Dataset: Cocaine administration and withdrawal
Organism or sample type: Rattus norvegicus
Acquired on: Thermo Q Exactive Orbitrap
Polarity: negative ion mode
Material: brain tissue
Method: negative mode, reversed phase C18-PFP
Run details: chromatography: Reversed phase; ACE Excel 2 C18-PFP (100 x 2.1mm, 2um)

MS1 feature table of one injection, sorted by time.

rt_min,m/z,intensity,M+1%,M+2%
5.96,736.4,7.5e3,67,-
5.96,219.2,7.5e3,-,-
5.96,145.1,7.3e3,-,-
5.96,165.2,7.2e3,-,-
5.96,514.6,7.2e3,-,-
5.96,794.5,6.0e3,-,-
5.96,790.5,3.3e4,-,-
5.96,373.1,3.2e4,-,-
5.96,518.5,2.8e4,47,-
5.96,944.3,2.7e4,-,-
5.96,315.3,2.2e4,-,-
5.96,619.1,2.1e4,-,-
5.96,818.0,1.9e4,-,-
5.96,691.7,1.8e4,-,-
5.96,942.7,1.7e4,-,-
5.96,762.6,1.7e4,62,-
5.96,652.6,1.6e4,-,-
5.96,684.5,1.5e4,-,-
5.96,245.3,1.3e4,-,-
5.96,967.2,1.3e4,-,-
5.96,936.8,1.3e4,-,-
5.96,531.4,1.1e4,-,-
5.96,521.5,1.0e4,-,-
5.96,205.2,8.7e3,-,-
5.96,871.5,7.8e3,-,-
5.96,734.8,7.2e3,-,-
5.96,313.3,6.9e3,-,-
5.96,751.2,6.0e3,-,-
5.97,943.7,3.9e4,-,-
5.97,890.8,3.1e4,-,-
5.97,898.1,2.7e4,33,-
5.97,877.5,2.3e4,-,-
5.97,709.1,2.2e4,64,-
5.97,726.6,2.1e4,45,-
5.97,928.8,1.8e4,-,-
5.97,637.2,1.7e4,-,-
5.97,679.6,1.6e4,-,-
5.97,663.5,1.5e4,-,-
5.97,257.3,1.4e4,-,-
5.97,822.4,1.4e4,59,-
